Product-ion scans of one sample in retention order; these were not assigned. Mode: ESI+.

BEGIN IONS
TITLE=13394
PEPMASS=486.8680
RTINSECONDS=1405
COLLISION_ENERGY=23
219.9534 78
201.0112 90
187.3622 83
133.2616 87
121.6338 76
109.1653 82
74.1711 100
END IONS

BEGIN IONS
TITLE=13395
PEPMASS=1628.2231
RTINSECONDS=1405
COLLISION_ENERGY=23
1363.8931 62
1357.1479 61
1326.0044 80
719.9985 70
679.2098 54
312.5806 61
290.4551 60
202.0887 100
END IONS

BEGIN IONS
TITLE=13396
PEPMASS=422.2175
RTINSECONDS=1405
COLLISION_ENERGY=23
412.8371 87
246.3684 83
207.5458 89
180.7468 90
170.5343 90
135.5451 100
133.0594 100
120.3128 78
109.3306 77
107.7265 87
80.4694 78
79.0770 88
70.7826 84
64.8160 84
END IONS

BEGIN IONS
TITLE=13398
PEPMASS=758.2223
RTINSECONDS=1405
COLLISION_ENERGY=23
758.2241 10
518.4377 4
505.4970 4
503.1075 39
429.0886 64
415.0362 46
359.0281 30
355.0705 36
341.0173 8
299.0617 100
295.1037 10
281.0514 33
239.0953 18
225.0436 10
221.0847 20
184.0737 11
167.0556 13
149.0452 7
91.0577 6
END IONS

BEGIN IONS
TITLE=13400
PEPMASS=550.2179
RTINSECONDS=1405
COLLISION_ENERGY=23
367.0371 91
106.0844 78
89.9395 100
86.0059 83
END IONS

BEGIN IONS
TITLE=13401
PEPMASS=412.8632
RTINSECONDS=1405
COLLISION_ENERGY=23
336.2418 85
293.7903 86
282.9055 98
106.0097 87
101.9919 73
98.1035 83
52.9733 100
END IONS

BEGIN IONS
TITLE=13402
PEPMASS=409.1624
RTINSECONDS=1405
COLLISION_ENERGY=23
409.1629 100
382.8644 27
358.7034 27
267.2650 25
254.8196 27
202.0661 40
154.0701 24
144.9514 30
105.0880 29
88.8897 28
END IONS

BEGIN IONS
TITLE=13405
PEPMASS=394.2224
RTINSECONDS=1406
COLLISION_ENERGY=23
309.4195 90
275.4401 91
267.8982 91
246.3728 95
233.5016 90
142.5395 100
121.2041 86
73.1192 95
END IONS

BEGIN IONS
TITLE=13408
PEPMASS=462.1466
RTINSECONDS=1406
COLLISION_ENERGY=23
375.0825 91
369.3947 80
328.8132 83
302.2547 100
271.3336 82
END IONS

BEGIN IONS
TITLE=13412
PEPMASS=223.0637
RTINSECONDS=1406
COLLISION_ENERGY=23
223.0632 100
98.1250 15
52.9272 14
END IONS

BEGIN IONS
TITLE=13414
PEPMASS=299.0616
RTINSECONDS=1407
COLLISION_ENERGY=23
299.0617 68
223.1600 74
202.0658 100
79.9265 55
END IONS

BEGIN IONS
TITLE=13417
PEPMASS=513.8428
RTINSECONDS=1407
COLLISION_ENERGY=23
291.3947 93
160.6100 84
104.6656 100
103.8857 79
102.4804 79
71.2006 82
69.7452 95
66.8432 71
62.7945 77
62.1091 82
55.0297 71
54.8964 68
END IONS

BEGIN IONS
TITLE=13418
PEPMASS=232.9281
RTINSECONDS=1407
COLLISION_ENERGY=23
232.9280 77
215.0204 45
213.9906 51
202.0656 100
193.1481 41
147.0572 43
96.0603 55
88.9780 54
END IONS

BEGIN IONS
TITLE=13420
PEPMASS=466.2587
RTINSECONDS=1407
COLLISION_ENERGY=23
176.8535 91
171.9078 80
141.8851 86
140.0842 90
70.0333 100
52.9882 85
50.9295 89
END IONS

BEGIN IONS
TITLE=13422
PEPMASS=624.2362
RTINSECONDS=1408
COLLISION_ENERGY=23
608.1207 54
474.1455 46
295.1029 100
254.9174 53
239.0948 54
126.9935 47
74.9445 47
END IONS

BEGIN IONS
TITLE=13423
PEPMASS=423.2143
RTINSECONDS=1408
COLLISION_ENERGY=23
423.2138 100
324.3448 8
113.9276 7
75.9628 7
END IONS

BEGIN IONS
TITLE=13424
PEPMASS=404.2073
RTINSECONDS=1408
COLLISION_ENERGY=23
358.5944 100
183.3051 91
183.0522 90
130.7766 75
112.8152 85
111.4467 88
110.8354 84
103.2056 81
81.7781 85
75.0356 95
70.5578 85
64.2428 80
57.3859 81
50.0581 82
END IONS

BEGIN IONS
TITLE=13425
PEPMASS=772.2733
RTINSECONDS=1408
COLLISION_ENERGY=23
343.6743 69
342.6364 54
319.7111 58
295.1035 100
290.3995 58
267.5895 60
154.6504 66
129.8147 59
110.5954 55
91.2002 54
END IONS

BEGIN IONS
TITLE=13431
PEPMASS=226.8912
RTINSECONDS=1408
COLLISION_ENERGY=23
226.8913 100
197.1387 46
129.9003 51
128.8911 46
125.9054 47
103.0874 49
86.0500 47
END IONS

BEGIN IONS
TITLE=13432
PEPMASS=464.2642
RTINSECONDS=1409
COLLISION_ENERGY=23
450.5035 79
445.9344 96
436.1601 91
401.3198 85
395.8013 76
367.1803 83
326.7640 100
287.3116 87
163.9528 80
85.8834 87
84.9413 87
70.8931 97
END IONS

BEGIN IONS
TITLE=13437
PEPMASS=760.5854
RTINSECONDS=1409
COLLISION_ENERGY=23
505.1050 64
503.1069 27
431.0866 51
430.0899 30
429.0877 37
417.0366 40
416.0388 17
415.0376 27
361.0261 32
359.0291 21
357.0667 25
356.0702 22
355.0703 37
301.0603 44
300.0622 49
299.0613 100
281.0522 33
240.0964 18
239.0947 26
184.0735 49
167.0557 22
149.0452 31
END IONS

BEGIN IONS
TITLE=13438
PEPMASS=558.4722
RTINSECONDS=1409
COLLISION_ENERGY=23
396.4031 94
333.7424 91
233.2388 89
172.9574 100
156.0428 98
142.8179 85
127.9833 95
76.8825 91
END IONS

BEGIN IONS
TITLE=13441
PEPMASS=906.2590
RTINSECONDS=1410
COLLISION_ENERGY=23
345.0793 67
235.6782 65
205.9771 65
127.6051 65
107.9666 100
97.8351 65
END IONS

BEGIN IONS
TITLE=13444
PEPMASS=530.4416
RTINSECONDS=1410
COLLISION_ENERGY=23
525.2401 88
404.8563 91
355.2131 97
309.3602 100
79.8892 85
END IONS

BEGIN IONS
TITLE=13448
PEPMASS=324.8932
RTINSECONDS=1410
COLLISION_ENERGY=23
222.0753 100
218.2495 89
190.1616 75
175.1453 80
115.8525 75
108.1138 76
END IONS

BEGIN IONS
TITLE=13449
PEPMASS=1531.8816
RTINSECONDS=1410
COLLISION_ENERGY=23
1027.5925 63
860.6273 61
855.8558 54
590.2392 57
452.7609 53
385.8988 55
251.2162 60
224.2735 57
202.0657 100
181.5267 61
170.8235 55
169.1526 60
END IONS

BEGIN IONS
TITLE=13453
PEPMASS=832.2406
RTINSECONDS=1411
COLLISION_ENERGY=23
442.1166 11
429.0921 20
415.0360 12
407.8997 11
381.0377 8
355.0690 100
299.0626 37
281.0520 12
239.0954 15
223.9712 10
221.0845 14
209.9649 9
184.9890 9
121.8313 10
END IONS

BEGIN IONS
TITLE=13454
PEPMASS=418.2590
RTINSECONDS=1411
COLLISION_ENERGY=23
234.8958 100
176.7876 96
99.0564 96
81.8800 100
80.0639 98
END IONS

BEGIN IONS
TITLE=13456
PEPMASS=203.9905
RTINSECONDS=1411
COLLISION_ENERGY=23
203.9908 100
156.8545 21
75.8815 24
64.8946 23
END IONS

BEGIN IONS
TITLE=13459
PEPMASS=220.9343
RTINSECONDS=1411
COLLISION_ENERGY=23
177.0106 14
164.0158 14
90.9767 100
63.9093 16
62.0936 16
END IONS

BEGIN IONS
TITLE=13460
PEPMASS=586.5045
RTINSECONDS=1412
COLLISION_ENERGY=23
566.4417 100
436.0218 97
162.9269 94
126.0970 99
72.9086 99
END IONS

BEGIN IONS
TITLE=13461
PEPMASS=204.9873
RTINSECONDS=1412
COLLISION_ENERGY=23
204.9868 100
200.0372 12
196.9907 14
88.9780 19
END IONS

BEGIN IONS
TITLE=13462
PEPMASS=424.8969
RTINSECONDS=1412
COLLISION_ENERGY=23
356.8456 100
346.0818 75
264.2392 91
234.7707 80
89.8993 77
81.9956 95
71.8796 79
54.0676 73
END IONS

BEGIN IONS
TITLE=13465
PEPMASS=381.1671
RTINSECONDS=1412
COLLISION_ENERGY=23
381.1673 100
296.9845 7
286.1954 8
251.0640 6
136.1178 7
87.9690 6
END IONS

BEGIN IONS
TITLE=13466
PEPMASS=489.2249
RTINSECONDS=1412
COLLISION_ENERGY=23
489.2247 100
463.9048 7
350.8849 6
319.8995 7
71.1050 6
END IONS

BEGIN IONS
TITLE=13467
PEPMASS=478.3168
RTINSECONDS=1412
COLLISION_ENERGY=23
429.4811 82
348.0204 84
241.9803 97
103.1083 100
END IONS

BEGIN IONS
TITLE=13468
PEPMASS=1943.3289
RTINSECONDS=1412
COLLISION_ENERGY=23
883.9266 100
861.9579 90
710.9009 94
632.3417 82
344.5400 77
312.8488 76
280.3303 96
175.4346 89
END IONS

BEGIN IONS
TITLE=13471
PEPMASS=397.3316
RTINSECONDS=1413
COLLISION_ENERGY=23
397.3312 100
386.1770 22
366.1429 17
283.0272 19
110.0799 18
END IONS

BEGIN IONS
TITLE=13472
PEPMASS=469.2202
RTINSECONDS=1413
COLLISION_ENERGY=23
469.2197 100
425.4255 27
325.2727 24
307.8731 24
280.1594 24
266.9371 22
239.0068 24
173.9903 23
98.0013 22
76.0952 25
75.9696 22
END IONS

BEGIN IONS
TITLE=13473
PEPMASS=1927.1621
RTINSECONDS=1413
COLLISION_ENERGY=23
1614.8411 100
1430.4009 88
1229.7372 92
625.7271 78
529.7227 85
506.0345 84
375.0948 75
212.0796 86
156.0150 96
END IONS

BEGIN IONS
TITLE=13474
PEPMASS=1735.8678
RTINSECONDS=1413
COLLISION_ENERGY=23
1127.8123 75
693.2610 67
525.5964 78
523.8353 71
317.6208 72
241.0465 70
234.1246 70
176.1650 80
169.7311 65
165.8872 74
156.3472 74
155.4435 100
END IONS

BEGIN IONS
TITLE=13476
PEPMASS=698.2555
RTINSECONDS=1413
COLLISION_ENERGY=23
609.9803 38
433.8271 42
369.1226 78
311.3063 44
295.1030 100
270.1671 40
239.0946 95
221.0854 40
197.1839 31
136.8468 40
END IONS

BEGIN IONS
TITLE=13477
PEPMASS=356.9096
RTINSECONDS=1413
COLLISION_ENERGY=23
311.2569 92
230.1299 94
202.2423 100
84.9168 88
END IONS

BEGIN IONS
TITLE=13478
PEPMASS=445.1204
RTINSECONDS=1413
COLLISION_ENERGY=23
433.2853 62
359.0291 100
341.0172 78
81.0334 65
73.8770 73
END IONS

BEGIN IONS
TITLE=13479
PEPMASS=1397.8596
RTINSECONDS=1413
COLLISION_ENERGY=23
1378.7720 59
832.8690 63
689.5944 58
295.7242 61
202.0890 100
END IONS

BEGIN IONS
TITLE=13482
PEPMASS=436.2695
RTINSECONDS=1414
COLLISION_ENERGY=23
334.7105 86
216.9240 79
187.9094 80
165.1937 75
91.9869 100
50.9558 70
END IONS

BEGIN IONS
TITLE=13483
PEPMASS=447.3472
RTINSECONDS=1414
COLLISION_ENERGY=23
304.8310 83
202.9511 90
197.7372 96
157.3483 88
153.4286 87
140.7796 90
134.4132 98
112.2046 98
99.4377 93
88.5185 91
76.2060 100
64.5982 94
56.8757 93
53.5597 80
END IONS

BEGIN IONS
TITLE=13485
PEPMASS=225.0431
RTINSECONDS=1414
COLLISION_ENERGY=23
225.0429 100
108.1157 32
83.8875 29
80.0188 25
80.0157 25
END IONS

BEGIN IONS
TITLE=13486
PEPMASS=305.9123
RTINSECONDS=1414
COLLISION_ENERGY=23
242.0516 55
202.0657 100
181.7939 53
132.0353 47
76.0359 60
END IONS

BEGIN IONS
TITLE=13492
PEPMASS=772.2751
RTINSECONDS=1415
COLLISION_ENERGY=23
627.8186 100
351.6080 82
211.5333 82
148.1894 88
146.6996 85
133.7116 76
101.3451 84
84.5910 91
END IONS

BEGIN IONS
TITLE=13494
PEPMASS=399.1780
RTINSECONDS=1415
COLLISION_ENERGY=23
399.1777 100
348.9925 3
256.8521 3
229.7964 2
89.0886 2
82.0748 3
59.0049 2
END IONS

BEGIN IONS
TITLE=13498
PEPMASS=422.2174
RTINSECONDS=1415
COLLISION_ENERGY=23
357.0913 100
167.9846 68
164.8380 91
110.9514 80
50.9846 78
END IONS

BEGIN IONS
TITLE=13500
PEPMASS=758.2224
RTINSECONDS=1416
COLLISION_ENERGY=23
503.1071 64
429.0887 65
415.0360 38
359.0284 40
355.0699 49
341.0182 8
299.0618 100
295.1038 10
281.0509 29
239.0946 19
225.0434 14
221.0846 13
184.0731 6
167.0555 8
149.0451 7
126.8335 5
107.9669 5
END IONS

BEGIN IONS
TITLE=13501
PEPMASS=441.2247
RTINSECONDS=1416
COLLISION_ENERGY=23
441.2244 100
282.3002 5
269.0576 4
63.0024 4
END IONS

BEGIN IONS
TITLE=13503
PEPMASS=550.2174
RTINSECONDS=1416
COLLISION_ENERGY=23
283.3117 94
278.3252 93
213.6189 90
130.4155 100
120.4317 91
81.1962 80
78.8416 88
76.7193 79
62.1934 90
END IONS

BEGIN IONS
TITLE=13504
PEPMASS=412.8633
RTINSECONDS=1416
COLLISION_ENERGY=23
403.4460 100
395.0139 83
231.2588 83
206.8933 90
END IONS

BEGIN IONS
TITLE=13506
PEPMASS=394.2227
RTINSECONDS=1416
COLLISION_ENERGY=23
323.3034 100
320.8771 84
310.7144 91
266.0962 75
203.9441 76
191.9861 68
166.0859 80
END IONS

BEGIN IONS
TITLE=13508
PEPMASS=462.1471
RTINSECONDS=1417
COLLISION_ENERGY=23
395.7935 100
395.3574 90
105.8460 77
59.0587 78
END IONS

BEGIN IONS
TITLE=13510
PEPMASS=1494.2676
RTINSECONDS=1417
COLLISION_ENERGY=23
1220.8997 55
1070.7094 52
550.2390 51
468.2563 46
370.7400 48
218.8942 43
202.0888 100
188.0286 45
160.9267 47
END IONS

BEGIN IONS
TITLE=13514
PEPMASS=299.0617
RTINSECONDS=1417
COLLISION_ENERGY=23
299.0618 100
154.1332 50
116.9610 46
END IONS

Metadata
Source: Homo sapiens
Acquired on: Thermo Orbitrap Exploris 240
Material: cultured fibroblast cells
Time: 72 hours post infection
Strain: HFF-hTERT fibroblasts
Treatment: mock infection
Run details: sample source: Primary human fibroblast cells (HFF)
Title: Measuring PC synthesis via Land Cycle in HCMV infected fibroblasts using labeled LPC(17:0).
